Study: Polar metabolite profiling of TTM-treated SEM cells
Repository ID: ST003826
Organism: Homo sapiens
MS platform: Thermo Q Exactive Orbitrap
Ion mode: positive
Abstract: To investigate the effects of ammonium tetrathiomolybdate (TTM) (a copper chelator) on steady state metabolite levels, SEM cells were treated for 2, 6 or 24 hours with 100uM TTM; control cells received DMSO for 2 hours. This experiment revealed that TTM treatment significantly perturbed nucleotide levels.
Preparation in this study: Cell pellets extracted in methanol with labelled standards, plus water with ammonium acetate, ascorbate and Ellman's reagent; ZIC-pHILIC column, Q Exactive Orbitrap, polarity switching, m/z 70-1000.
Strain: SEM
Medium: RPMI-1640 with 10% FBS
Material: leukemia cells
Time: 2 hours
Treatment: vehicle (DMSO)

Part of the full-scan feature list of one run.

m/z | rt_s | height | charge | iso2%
286.093 | 395 | 2.0e6 | 1 | -
318.130 | 395 | 1.2e6 | - | -
284.125 | 395 | 1.1e6 | 1 | -
258.098 | 395 | 1.0e6 | - | -
260.077 | 396 | 1.6e7 | 1 | 2
126.055 | 396 | 3.2e6 | 1 | -
243.098 | 396 | 1.4e6 | 1 | -
143.046 | 396 | 1.3e6 | - | -
125.035 | 396 | 1.3e6 | - | -
136.040 | 396 | 1.1e6 | - | -
154.050 | 397 | 2.7e7 | 1 | -
149.071 | 397 | 4.6e6 | - | -
156.066 | 397 | 1.7e6 | - | -
185.056 | 399 | 3.3e6 | 1 | -
231.098 | 399 | 2.9e6 | 1 | -
168.030 | 400 | 3.8e6 | 1 | -
122.024 | 400 | 1.6e6 | - | -
139.051 | 401 | 1.2e7 | 1 | -
231.109 | 404 | 3.1e6 | 1 | -
183.077 | 404 | 2.9e6 | 1 | -
218.114 | 404 | 1.4e6 | - | -
191.103 | 404 | 1.3e6 | - | -
132.066 | 405 | 3.4e6 | 1 | -
292.115 | 405 | 1.9e6 | 1 | -
157.061 | 407 | 1.9e7 | 1 | 1
140.035 | 408 | 1.9e6 | 1 | -
150.077 | 409 | 3.0e6 | - | -
124.100 | 411 | 3.5e6 | - | -
215.103 | 411 | 1.3e6 | - | -
222.098 | 414 | 1.3e7 | 1 | 1
129.066 | 414 | 3.9e6 | - | -
278.124 | 416 | 1.5e6 | 1 | -
244.080 | 416 | 1.4e6 | 1 | -
246.098 | 418 | 2.2e6 | - | -
213.088 | 419 | 8.9e6 | 1 | -
74.097 | 419 | 3.7e6 | - | -
169.098 | 419 | 1.8e6 | 1 | -
202.119 | 421 | 9.8e5 | - | -
116.066 | 423 | 1.1e6 | - | -
122.085 | 425 | 2.0e7 | - | -
116.071 | 426 | 1.7e8 | 1 | 1
117.074 | 426 | 1.0e7 | 1 | -
70.065 | 427 | 4.1e6 | 1 | -
74.097 | 427 | 3.7e6 | - | -
241.155 | 427 | 1.1e6 | 1 | -
173.056 | 431 | 1.9e7 | 1 | 1
288.120 | 431 | 3.0e6 | - | -
269.114 | 431 | 9.8e5 | - | -
186.088 | 434 | 1.2e6 | - | -
247.093 | 436 | 8.6e6 | 1 | -
158.154 | 436 | 4.9e6 | - | -
230.078 | 436 | 3.8e6 | 1 | -
113.108 | 436 | 2.9e6 | - | -
184.181 | 436 | 1.2e6 | - | -
182.166 | 436 | 1.0e6 | - | -
290.088 | 440 | 2.5e6 | 1 | -
111.092 | 441 | 4.2e6 | 1 | -
371.124 | 441 | 2.0e6 | 1 | -
136.076 | 441 | 2.0e6 | 1 | -
165.055 | 441 | 1.9e6 | 1 | -
206.103 | 441 | 1.4e6 | 1 | -
182.082 | 442 | 7.4e6 | 1 | -
174.085 | 442 | 2.4e6 | - | -
145.100 | 442 | 2.3e6 | - | -
260.077 | 442 | 2.2e6 | - | -
337.153 | 442 | 1.2e6 | 1 | -
192.109 | 444 | 1.0e7 | - | -
187.072 | 444 | 7.8e6 | 1 | 2
169.061 | 444 | 1.8e6 | 1 | -
257.077 | 444 | 1.6e6 | - | -
218.086 | 444 | 1.1e6 | - | -
189.088 | 448 | 4.6e7 | 1 | 1
171.077 | 448 | 8.1e6 | 1 | -
150.077 | 448 | 3.5e6 | 1 | -
153.066 | 449 | 3.0e6 | 1 | -
294.082 | 449 | 2.1e6 | 1 | -
233.114 | 450 | 1.3e6 | 1 | -
213.099 | 452 | 1.2e6 | - | -
227.103 | 454 | 1.6e6 | 1 | -
162.113 | 455 | 2.5e7 | 1 | -
225.087 | 455 | 1.2e6 | - | -
274.104 | 456 | 9.7e6 | 1 | -
230.114 | 456 | 1.6e6 | - | -
146.118 | 457 | 1.5e7 | 1 | -
278.088 | 457 | 2.4e6 | 1 | -
246.109 | 457 | 1.6e6 | - | -
236.077 | 457 | 1.0e6 | - | -
204.087 | 459 | 5.3e6 | - | -
229.082 | 459 | 4.1e6 | 1 | -
226.072 | 459 | 1.2e6 | - | -
201.088 | 460 | 7.1e6 | 1 | -
255.098 | 460 | 1.0e6 | - | -
316.103 | 465 | 3.4e6 | 1 | -
249.109 | 465 | 3.4e6 | 1 | -
261.109 | 465 | 2.6e6 | 1 | -
243.098 | 467 | 1.0e7 | 1 | -
175.108 | 467 | 1.3e6 | - | -
224.077 | 468 | 1.8e6 | - | -
199.108 | 469 | 2.0e6 | - | -
166.054 | 474 | 1.8e7 | 1 | -
225.049 | 475 | 5.1e6 | 1 | -
74.097 | 476 | 5.7e6 | - | -
166.054 | 477 | 1.8e7 | 1 | 22
172.067 | 477 | 6.5e6 | - | -
149.027 | 477 | 2.5e6 | - | -
121.040 | 479 | 5.2e6 | - | -
139.051 | 479 | 4.9e6 | 1 | -
88.112 | 479 | 1.1e6 | - | -
185.056 | 480 | 1.0e8 | 1 | 1
167.046 | 480 | 4.5e7 | 1 | -
137.035 | 480 | 3.1e7 | 1 | 1
109.040 | 480 | 2.1e6 | - | -
203.057 | 480 | 2.0e6 | - | -
149.035 | 480 | 2.0e6 | - | -
203.077 | 480 | 1.6e6 | - | -
203.059 | 480 | 1.6e6 | - | -
243.048 | 480 | 1.2e6 | - | -
306.130 | 480 | 9.9e5 | - | -
203.067 | 483 | 2.8e8 | 1 | 1
155.046 | 483 | 1.4e7 | - | -
252.108 | 483 | 3.5e6 | 1 | -
286.093 | 483 | 2.3e6 | - | -
123.056 | 483 | 2.0e6 | - | -
199.072 | 483 | 2.0e6 | - | -
204.064 | 483 | 2.0e6 | - | -
347.090 | 483 | 1.9e6 | - | -
202.072 | 483 | 1.6e6 | - | -
291.119 | 483 | 1.5e6 | - | -
373.125 | 483 | 1.3e6 | 1 | -
308.098 | 483 | 1.1e6 | - | -
162.077 | 484 | 9.3e6 | 1 | -
178.072 | 484 | 8.9e6 | 1 | -
247.058 | 484 | 7.1e6 | 1 | -
160.061 | 484 | 6.2e6 | 1 | -
247.093 | 484 | 5.1e6 | 1 | -
192.109 | 484 | 4.1e6 | - | -
171.113 | 484 | 3.6e6 | - | -
142.050 | 484 | 3.1e6 | - | -
182.082 | 484 | 3.1e6 | 1 | -
346.114 | 484 | 1.9e6 | 1 | -
236.077 | 484 | 1.4e6 | - | -
280.103 | 484 | 1.3e6 | - | -
115.123 | 484 | 1.3e6 | - | -
244.082 | 485 | 2.8e6 | 1 | -
104.071 | 485 | 2.6e6 | - | -
186.040 | 485 | 2.0e6 | - | -
248.077 | 485 | 1.8e6 | - | -
306.119 | 485 | 1.1e6 | - | -
392.120 | 486 | 8.7e6 | 1 | 3
298.095 | 486 | 5.3e6 | 1 | -
232.082 | 486 | 3.6e6 | 1 | -
293.099 | 486 | 3.5e6 | 1 | -
262.093 | 486 | 3.3e6 | 1 | -
292.103 | 486 | 3.1e6 | - | -
272.077 | 486 | 2.7e6 | - | -
314.054 | 486 | 2.7e6 | - | -
323.013 | 486 | 2.5e6 | - | -
273.109 | 486 | 2.0e6 | 1 | -
174.077 | 486 | 2.0e6 | - | -
144.066 | 486 | 1.8e6 | - | -
332.065 | 486 | 1.6e6 | - | -
334.114 | 486 | 1.5e6 | - | -
319.008 | 486 | 1.2e6 | - | -
297.098 | 486 | 1.2e6 | - | -
303.119 | 486 | 1.1e6 | - | -
217.082 | 487 | 1.4e7 | 1 | -
184.061 | 487 | 1.1e7 | 1 | -
320.098 | 487 | 8.7e6 | 1 | 3
130.050 | 487 | 1.9e6 | - | -
172.061 | 487 | 1.8e6 | - | -
216.087 | 487 | 1.8e6 | - | -
143.046 | 487 | 1.7e6 | - | -
258.098 | 487 | 1.4e6 | - | -
302.088 | 487 | 1.3e6 | - | -
234.098 | 488 | 7.0e6 | 1 | -
156.030 | 488 | 5.1e6 | 1 | -
235.093 | 488 | 1.2e6 | - | -
303.050 | 490 | 1.9e6 | - | -
191.067 | 491 | 2.7e6 | - | -
214.072 | 494 | 4.7e6 | - | -
257.114 | 494 | 1.4e6 | - | -
257.077 | 494 | 9.9e5 | - | -
276.108 | 495 | 1.9e6 | 1 | -
212.056 | 496 | 6.1e6 | 1 | -
715.066 | 498 | 1.7e6 | - | -
257.066 | 498 | 1.4e6 | - | -
264.108 | 499 | 3.3e6 | 1 | -
252.145 | 499 | 2.6e6 | 1 | 10
713.069 | 499 | 2.2e6 | - | -
223.093 | 499 | 2.0e6 | - | -
711.072 | 499 | 1.7e6 | - | -
338.051 | 499 | 1.0e6 | - | -
717.063 | 499 | 1.0e6 | - | -
190.072 | 500 | 9.7e6 | - | -
122.097 | 500 | 2.5e6 | - | -
294.119 | 500 | 1.6e6 | 1 | -
206.103 | 500 | 1.6e6 | - | -
153.066 | 500 | 1.4e6 | - | -
219.098 | 501 | 5.5e7 | 1 | 1
192.087 | 501 | 3.0e6 | - | -
304.103 | 501 | 2.3e6 | 1 | -
274.093 | 501 | 2.1e6 | - | -
183.077 | 501 | 1.3e6 | - | -
259.093 | 501 | 1.1e6 | - | -
239.096 | 501 | 1.1e6 | - | -
230.067 | 501 | 1.0e6 | - | -
208.082 | 505 | 1.3e7 | 1 | -
238.093 | 505 | 1.1e7 | - | -
256.082 | 505 | 3.6e6 | - | -
220.082 | 506 | 6.2e6 | 1 | -
322.114 | 506 | 1.6e6 | 1 | -
260.088 | 506 | 1.1e6 | - | -
266.087 | 507 | 1.7e6 | - | -
120.066 | 515 | 1.3e7 | 1 | -
74.060 | 515 | 1.2e6 | - | -
233.077 | 516 | 7.4e6 | 1 | -
125.076 | 516 | 3.9e6 | - | -
441.164 | 517 | 2.1e7 | 1 | 3
215.067 | 517 | 1.8e6 | - | -
132.066 | 519 | 1.1e8 | 1 | 1
258.110 | 519 | 1.1e8 | 1 | 1
200.056 | 519 | 2.0e6 | 1 | -
277.103 | 519 | 1.9e6 | 1 | -
363.071 | 519 | 1.1e6 | - | -
328.105 | 519 | 1.1e6 | - | -
104.107 | 519 | 9.9e5 | - | -
132.077 | 521 | 2.5e7 | 1 | 1
133.069 | 521 | 6.0e6 | 1 | -
86.060 | 521 | 5.2e6 | 1 | -
390.061 | 521 | 3.7e6 | 1 | -
114.055 | 521 | 2.7e6 | 1 | -
358.116 | 521 | 1.6e6 | 1 | -
333.087 | 522 | 3.3e7 | 1 | 4
222.098 | 522 | 1.3e7 | 1 | -
336.091 | 522 | 4.7e6 | - | -
282.119 | 522 | 4.6e6 | 1 | -
218.114 | 522 | 2.5e6 | - | -
408.115 | 522 | 2.1e6 | - | -
350.109 | 522 | 1.4e6 | - | -
170.045 | 522 | 1.2e6 | - | -
352.125 | 522 | 1.1e6 | - | -
250.093 | 523 | 5.3e6 | 1 | -
242.066 | 523 | 1.6e6 | - | -
129.066 | 524 | 1.0e6 | - | -
90.055 | 526 | 6.3e6 | 1 | -
94.062 | 526 | 1.5e6 | - | -
268.103 | 529 | 8.5e6 | 1 | -
155.046 | 529 | 3.1e6 | 1 | -
173.056 | 529 | 2.2e6 | - | -
148.061 | 529 | 1.0e6 | - | -
355.069 | 531 | 2.2e6 | 1 | -
170.058 | 532 | 6.6e6 | 1 | -
348.071 | 532 | 3.0e6 | 1 | -
228.111 | 533 | 2.1e6 | - | -
147.077 | 534 | 5.6e7 | - | -
146.093 | 539 | 7.9e6 | 1 | -
664.118 | 539 | 7.9e6 | 1 | 5
74.097 | 539 | 6.9e6 | - | -
312.093 | 539 | 2.4e6 | - | -
201.051 | 539 | 1.7e6 | - | -
123.056 | 539 | 1.6e6 | - | -
219.062 | 540 | 1.2e6 | - | -
147.071 | 540 | 1.2e6 | - | -
205.130 | 541 | 1.6e6 | - | -
147.077 | 543 | 1.7e8 | 1 | 1
130.050 | 543 | 1.3e8 | 1 | 1
126.022 | 543 | 1.7e7 | 1 | 5
148.080 | 543 | 9.0e6 | 1 | -
84.045 | 543 | 8.4e6 | 1 | -
171.077 | 543 | 3.4e6 | 1 | -
169.059 | 543 | 1.3e6 | - | -
101.071 | 544 | 2.3e6 | - | -
148.074 | 545 | 1.3e6 | - | -
74.097 | 547 | 7.3e6 | - | -
249.109 | 547 | 5.8e6 | 1 | -
133.061 | 551 | 1.1e7 | 1 | -
87.056 | 551 | 9.9e5 | - | -
190.072 | 552 | 2.5e6 | 1 | -
342.104 | 552 | 1.2e6 | 1 | -
263.088 | 553 | 3.4e6 | 1 | -
90.055 | 556 | 3.3e6 | - | -
363.093 | 556 | 1.1e6 | - | -
233.077 | 558 | 1.8e6 | - | -
104.071 | 561 | 1.5e6 | - | -
298.114 | 563 | 3.3e6 | 1 | -
192.087 | 566 | 6.6e6 | 1 | 6
290.099 | 566 | 4.2e6 | 1 | -
106.050 | 567 | 5.9e6 | - | -
118.087 | 567 | 4.0e6 | - | -
136.061 | 567 | 2.6e6 | - | -
118.079 | 567 | 1.3e6 | - | -
84.045 | 568 | 1.4e7 | 1 | -
180.087 | 568 | 8.5e6 | 1 | -
165.089 | 568 | 7.1e6 | - | -
74.097 | 568 | 6.3e6 | - | -
144.066 | 568 | 5.3e6 | 1 | -
162.077 | 569 | 3.3e7 | 1 | 1
156.077 | 569 | 4.7e6 | 1 | -
76.040 | 569 | 2.8e6 | - | -
252.108 | 569 | 2.1e6 | 1 | -
216.064 | 569 | 1.5e6 | - | -
148.061 | 570 | 2.5e8 | 1 | 1
212.096 | 570 | 1.7e7 | - | -
102.055 | 570 | 1.2e7 | 1 | -
139.123 | 570 | 4.1e6 | - | -
154.075 | 570 | 3.2e6 | - | -
149.058 | 570 | 9.9e5 | - | -
74.097 | 571 | 6.6e6 | - | -
340.029 | 571 | 1.1e6 | - | -
206.056 | 573 | 2.7e6 | - | -
200.056 | 573 | 2.0e6 | - | -
102.128 | 574 | 1.6e6 | - | -
399.145 | 575 | 1.2e7 | 1 | 3
262.051 | 575 | 1.1e7 | 1 | 2
367.140 | 575 | 8.9e6 | 1 | 2
184.067 | 575 | 1.6e6 | - | -
159.077 | 579 | 1.6e6 | - | -
102.055 | 581 | 3.8e6 | - | -
688.137 | 582 | 3.0e6 | 1 | 13
134.045 | 582 | 2.7e6 | 1 | -
527.053 | 582 | 1.9e6 | 1 | -
176.103 | 582 | 1.8e6 | - | -
118.050 | 582 | 1.1e6 | - | -
505.071 | 583 | 4.3e7 | 1 | 7
136.061 | 583 | 2.6e7 | 1 | 1
508.075 | 583 | 6.6e6 | 1 | 9
139.123 | 583 | 4.1e6 | - | -
184.082 | 583 | 1.9e6 | - | -
176.056 | 583 | 1.7e6 | 1 | -
125.000 | 583 | 1.5e6 | - | -
328.124 | 584 | 4.3e6 | 1 | -
306.076 | 584 | 9.8e5 | - | -
104.107 | 586 | 2.2e7 | - | -
74.097 | 586 | 5.8e6 | - | -
398.083 | 586 | 1.3e6 | - | -
184.074 | 587 | 2.5e8 | 1 | 1
220.082 | 587 | 4.0e6 | 1 | -
178.071 | 587 | 2.2e6 | - | -
275.088 | 589 | 1.1e6 | - | -
104.107 | 591 | 3.7e7 | - | -
147.077 | 592 | 1.0e7 | 1 | -
428.038 | 592 | 5.5e6 | 1 | 4
118.087 | 592 | 5.0e6 | - | -
270.149 | 592 | 4.6e6 | 1 | 5
139.123 | 592 | 4.0e6 | - | -
102.055 | 592 | 3.9e6 | - | -
242.127 | 592 | 2.8e6 | - | -
184.081 | 592 | 1.6e6 | - | -
133.061 | 592 | 1.3e6 | - | -
194.067 | 592 | 1.2e6 | - | -
250.093 | 593 | 4.0e6 | 1 | -
74.097 | 596 | 6.0e6 | - | -
104.107 | 597 | 4.2e7 | - | -
205.082 | 598 | 3.3e6 | 1 | -
608.091 | 600 | 2.9e6 | 1 | -
166.072 | 601 | 1.7e8 | 1 | 1
120.066 | 601 | 6.1e6 | 1 | -
204.087 | 601 | 1.7e6 | - | -
104.107 | 602 | 4.3e7 | 1 | -
318.083 | 607 | 1.1e6 | 1 | -
120.066 | 609 | 3.6e6 | - | -
122.097 | 615 | 2.4e6 | - | -
114.092 | 615 | 1.0e6 | - | -
230.066 | 616 | 4.3e6 | 1 | -
217.082 | 616 | 1.3e6 | 1 | -
131.118 | 616 | 1.0e6 | - | -
254.088 | 617 | 5.9e6 | 1 | -
224.077 | 617 | 4.0e6 | - | -
293.099 | 617 | 1.2e6 | 1 | -
284.098 | 619 | 5.4e6 | 1 | -
238.093 | 620 | 7.7e6 | 1 | -
314.109 | 623 | 5.5e6 | 1 | -
263.124 | 624 | 3.9e6 | 1 | -
118.087 | 629 | 3.7e6 | - | -
275.088 | 631 | 1.3e6 | 1 | -
236.077 | 633 | 1.0e7 | 1 | 1
272.077 | 636 | 3.2e6 | 1 | -
266.088 | 636 | 3.1e6 | - | -
308.098 | 636 | 1.5e6 | 1 | -
338.109 | 636 | 1.4e6 | 1 | -
529.989 | 641 | 2.0e6 | - | -
278.088 | 641 | 1.7e6 | - | -
508.005 | 642 | 3.2e7 | 1 | 3
206.066 | 650 | 7.4e6 | 1 | -
358.135 | 650 | 3.1e6 | 1 | -
277.056 | 650 | 1.4e6 | - | -
197.093 | 650 | 1.1e6 | - | -
330.104 | 651 | 3.5e6 | 1 | 5
282.082 | 651 | 1.1e6 | - | -
166.072 | 652 | 1.1e7 | - | -
335.059 | 652 | 2.5e6 | 1 | -
405.010 | 652 | 2.4e6 | 1 | -
368.120 | 652 | 2.2e6 | - | -
136.062 | 652 | 1.5e6 | - | -
584.091 | 652 | 1.4e6 | 1 | -
142.050 | 652 | 1.1e6 | - | -
422.037 | 653 | 9.8e5 | - | -
210.061 | 654 | 3.4e6 | 1 | -
342.140 | 654 | 1.3e6 | - | -
294.083 | 657 | 1.4e6 | 1 | -
